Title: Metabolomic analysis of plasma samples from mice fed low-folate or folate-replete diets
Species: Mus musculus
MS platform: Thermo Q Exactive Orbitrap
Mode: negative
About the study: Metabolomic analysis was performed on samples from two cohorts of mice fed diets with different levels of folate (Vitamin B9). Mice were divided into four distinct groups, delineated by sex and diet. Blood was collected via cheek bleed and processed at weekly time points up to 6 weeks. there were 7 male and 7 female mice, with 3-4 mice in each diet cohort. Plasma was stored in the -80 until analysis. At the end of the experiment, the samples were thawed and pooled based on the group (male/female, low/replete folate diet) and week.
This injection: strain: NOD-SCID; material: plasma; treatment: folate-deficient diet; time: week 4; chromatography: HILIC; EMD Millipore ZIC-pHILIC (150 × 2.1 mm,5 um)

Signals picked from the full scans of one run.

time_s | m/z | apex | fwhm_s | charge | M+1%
118 | 330.266 | 2.0e5 | 16 | - | -
118 | 268.192 | 1.8e5 | 12 | - | -
118 | 519.330 | 1.6e5 | 21 | - | -
118 | 335.224 | 1.2e5 | 12 | - | -
118 | 556.283 | 1.2e5 | 15 | - | -
118 | 928.573 | 1.1e5 | 12 | - | -
118 | 439.274 | 1.0e5 | 17 | - | -
118 | 162.116 | 9.2e4 | 8 | - | -
118 | 574.317 | 8.7e4 | 19 | - | -
118 | 327.255 | 8.7e4 | 7 | - | -
118 | 248.974 | 8.2e4 | 13 | - | -
118 | 201.150 | 8.1e4 | 13 | - | -
118 | 603.315 | 6.7e4 | 12 | - | -
118 | 345.156 | 6.2e4 | 8 | - | -
118 | 349.240 | 5.9e4 | 14 | - | -
118 | 342.136 | 5.0e4 | 46 | - | -
119 | 177.093 | 1.8e5 | 9 | - | -
119 | 125.900 | 1.7e5 | 20 | - | -
119 | 121.102 | 1.5e5 | 8 | - | -
119 | 327.219 | 1.4e5 | 24 | - | -
119 | 407.222 | 1.4e5 | 16 | - | -
119 | 325.239 | 1.4e5 | 12 | - | -
119 | 127.898 | 9.4e4 | 25 | - | -
119 | 323.224 | 8.7e4 | 14 | - | -
119 | 528.295 | 7.9e4 | 13 | - | -
119 | 571.347 | 7.7e4 | 16 | - | -
119 | 599.322 | 5.6e4 | 8 | - | -
120 | 256.192 | 1.9e5 | 8 | - | -
120 | 874.680 | 1.3e5 | 28 | - | -
120 | 170.119 | 1.2e5 | 32 | - | -
120 | 369.157 | 9.0e4 | 7 | - | -
120 | 231.161 | 8.2e4 | 6 | - | -
120 | 321.208 | 8.0e4 | 9 | - | -
120 | 147.118 | 7.4e4 | 5 | - | -
121 | 343.214 | 2.1e5 | 10 | - | -
121 | 281.269 | 1.7e5 | 10 | - | -
121 | 384.186 | 1.4e5 | 8 | - | -
121 | 272.187 | 1.4e5 | 13 | - | -
121 | 203.129 | 1.3e5 | 9 | - | -
121 | 381.204 | 1.1e5 | 38 | - | -
121 | 333.208 | 8.7e4 | 15 | - | -
121 | 512.270 | 7.3e4 | 8 | - | -
121 | 211.098 | 6.1e4 | 9 | - | -
123 | 345.208 | 2.1e5 | 14 | - | -
123 | 419.258 | 1.1e5 | 30 | - | -
123 | 224.130 | 1.1e5 | 9 | - | -
123 | 375.186 | 9.4e4 | 12 | - | -
123 | 347.245 | 6.9e4 | 16 | - | -
123 | 106.041 | 5.3e4 | 16 | - | -
124 | 163.077 | 1.1e5 | 7 | - | -
124 | 299.187 | 9.2e4 | 16 | - | -
124 | 221.119 | 5.6e4 | 14 | - | -
125 | 154.100 | 1.4e5 | 7 | - | -
125 | 344.245 | 1.2e5 | 13 | - | -
125 | 187.098 | 1.2e5 | 7 | - | -
125 | 583.258 | 1.1e5 | 10 | - | -
125 | 213.093 | 1.1e5 | 7 | - | -
125 | 321.193 | 9.0e4 | 5 | - | -
125 | 181.124 | 6.6e4 | 8 | - | -
125 | 322.142 | 4.7e4 | 13 | - | -
125 | 133.087 | 4.6e4 | 12 | - | -
126 | 405.266 | 1.8e5 | 10 | - | -
126 | 125.900 | 1.7e5 | 47 | - | -
126 | 225.150 | 7.9e4 | 13 | - | -
126 | 225.008 | 7.7e4 | 8 | - | -
126 | 341.198 | 6.6e4 | 12 | - | -
126 | 229.145 | 5.8e4 | 10 | - | -
126 | 145.124 | 4.9e4 | 7 | - | -
127 | 305.144 | 1.6e5 | 7 | - | -
127 | 250.055 | 1.5e5 | 8 | - | -
127 | 307.192 | 1.2e5 | 10 | - | -
127 | 148.100 | 1.2e5 | 6 | - | -
127 | 288.182 | 1.1e5 | 8 | - | -
127 | 415.199 | 1.0e5 | 7 | - | -
127 | 181.087 | 6.1e4 | 26 | - | -
127 | 328.157 | 5.7e4 | 13 | - | -
127 | 847.661 | 4.3e4 | 10 | - | -
128 | 173.119 | 1.7e5 | 9 | - | -
128 | 142.100 | 1.5e5 | 6 | - | -
128 | 282.172 | 1.2e5 | 7 | - | -
128 | 147.092 | 1.1e5 | 6 | - | -
128 | 245.140 | 8.6e4 | 8 | - | -
128 | 425.232 | 8.4e4 | 17 | - | -
128 | 213.077 | 5.7e4 | 26 | - | -
128 | 765.574 | 4.5e4 | 13 | - | -
130 | 187.008 | 2.2e5 | 9 | - | -
130 | 249.186 | 1.8e5 | 7 | - | -
130 | 169.088 | 9.0e4 | 34 | - | -
130 | 210.114 | 7.9e4 | 8 | - | -
130 | 196.098 | 7.5e4 | 9 | - | -
130 | 344.209 | 6.7e4 | 7 | - | -
130 | 201.114 | 6.3e4 | 17 | - | -
130 | 313.203 | 5.3e4 | 9 | - | -
130 | 239.093 | 5.1e4 | 15 | - | -
130 | 125.097 | 5.0e4 | 16 | - | -
130 | 111.045 | 5.0e4 | 12 | - | -
131 | 377.271 | 2.1e5 | 7 | 1 | 30
131 | 297.171 | 2.0e5 | 6 | - | -
131 | 271.192 | 2.0e5 | 5 | - | -
131 | 268.156 | 1.9e5 | 6 | - | -
131 | 263.150 | 1.8e5 | 4 | - | -
131 | 127.077 | 1.8e5 | 7 | - | -
131 | 365.234 | 1.7e5 | 5 | - | -
131 | 145.087 | 1.5e5 | 6 | - | -
131 | 134.085 | 1.5e5 | 4 | - | -
131 | 154.088 | 1.4e5 | 5 | - | -
131 | 175.098 | 1.4e5 | 5 | - | -
131 | 345.229 | 1.3e5 | 21 | - | -
131 | 186.114 | 1.3e5 | 7 | - | -
131 | 183.103 | 1.3e5 | 8 | - | -
131 | 149.061 | 1.2e5 | 5 | - | -
131 | 99.009 | 1.1e5 | 6 | - | -
131 | 379.142 | 1.1e5 | 14 | - | -
131 | 380.258 | 1.1e5 | 7 | - | -
131 | 189.114 | 1.0e5 | 10 | - | -
131 | 205.109 | 1.0e5 | 4 | - | -
131 | 286.167 | 9.1e4 | 8 | - | -
131 | 311.187 | 9.0e4 | 8 | - | -
131 | 295.156 | 8.5e4 | 10 | - | -
131 | 359.209 | 8.4e4 | 6 | - | -
131 | 337.134 | 8.1e4 | 6 | - | -
131 | 264.034 | 7.8e4 | 6 | - | -
131 | 227.093 | 7.7e4 | 9 | - | -
131 | 356.155 | 7.5e4 | 5 | - | -
131 | 258.135 | 7.4e4 | 6 | - | -
131 | 279.161 | 7.3e4 | 5 | - | -
131 | 185.082 | 7.2e4 | 54 | - | -
131 | 225.114 | 6.4e4 | 13 | - | -
131 | 227.130 | 6.2e4 | 13 | - | -
131 | 199.098 | 6.1e4 | 39 | - | -
131 | 177.165 | 6.0e4 | 5 | - | -
131 | 305.177 | 5.9e4 | 12 | - | -
131 | 376.227 | 5.8e4 | 8 | - | -
131 | 211.098 | 5.7e4 | 12 | - | -
131 | 273.171 | 4.7e4 | 8 | - | -
132 | 277.112 | 1.5e5 | 5 | - | -
132 | 197.119 | 1.2e5 | 9 | - | -
132 | 243.161 | 9.7e4 | 13 | - | -
132 | 207.013 | 9.5e4 | 15 | - | -
132 | 267.124 | 9.1e4 | 5 | - | -
132 | 400.199 | 8.7e4 | 6 | - | -
132 | 242.050 | 8.4e4 | 14 | - | -
132 | 254.140 | 8.1e4 | 6 | - | -
132 | 429.178 | 7.7e4 | 6 | - | -
132 | 393.266 | 4.4e4 | 7 | - | -
133 | 228.125 | 1.7e5 | 14 | - | -
133 | 236.093 | 9.6e4 | 7 | - | -
133 | 156.067 | 6.3e4 | 105 | - | -
133 | 163.040 | 5.6e4 | 11 | - | -
133 | 235.122 | 5.5e4 | 33 | - | -
134 | 109.041 | 7.1e4 | 275 | - | -
134 | 226.109 | 5.7e4 | 20 | - | -
134 | 329.192 | 5.0e4 | 20 | - | -
134 | 721.483 | 3.6e4 | 32 | - | -
135 | 321.148 | 1.4e5 | 12 | 1 | 17
135 | 260.151 | 5.7e4 | 14 | - | -
135 | 138.056 | 4.4e4 | 11 | - | -
135 | 191.020 | 3.5e4 | 18 | - | -
137 | 182.046 | 1.3e5 | 14 | - | -
137 | 474.148 | 5.7e4 | 17 | - | -
137 | 170.083 | 5.2e4 | 31 | - | -
137 | 695.470 | 2.9e4 | 18 | - | -
137 | 557.460 | 2.5e4 | 10 | - | -
137 | 172.062 | 2.1e4 | 8 | - | -
137 | 184.098 | 2.1e4 | 17 | - | -
137 | 833.523 | 2.0e4 | 8 | - | -
137 | 757.564 | 2.0e4 | 8 | - | -
138 | 116.929 | 2.0e5 | 39 | - | -
138 | 817.548 | 2.4e4 | 25 | - | -
138 | 139.113 | 2.0e4 | 7 | - | -
139 | 295.131 | 5.4e4 | 14 | - | -
139 | 294.136 | 4.5e4 | 9 | - | -
139 | 390.054 | 3.7e4 | 19 | - | -
140 | 232.024 | 4.6e4 | 13 | - | -
140 | 90.972 | 2.3e4 | 7 | - | -
141 | 248.974 | 8.4e4 | 235 | - | -
141 | 272.884 | 6.2e4 | 156 | - | -
141 | 146.025 | 6.2e4 | 70 | - | -
141 | 213.964 | 3.8e4 | 8 | - | -
141 | 847.662 | 2.8e4 | 35 | - | -
141 | 155.083 | 2.7e4 | 8 | - | -
141 | 136.041 | 2.3e4 | 15 | - | -
141 | 156.944 | 2.0e4 | 17 | - | -
141 | 193.109 | 1.9e4 | 8 | - | -
143 | 239.112 | 2.9e4 | 66 | - | -
143 | 122.073 | 2.7e4 | 27 | - | -
143 | 765.573 | 2.5e4 | 12 | - | -
144 | 195.906 | 4.2e4 | 37 | - | -
144 | 774.550 | 1.9e4 | 11 | - | -
145 | 199.008 | 1.8e5 | 13 | - | -
145 | 130.088 | 4.7e4 | 32 | - | -
145 | 902.543 | 2.2e4 | 17 | - | -
145 | 153.067 | 1.8e4 | 8 | - | -
145 | 183.140 | 1.8e4 | 6 | - | -
146 | 143.072 | 8.0e4 | 262 | - | -
146 | 150.002 | 2.5e4 | 208 | - | -
146 | 222.027 | 2.3e4 | 18 | - | -
147 | 135.045 | 4.5e4 | 60 | - | -
147 | 722.489 | 1.8e4 | 8 | - | -
148 | 137.025 | 1.3e5 | 13 | - | -
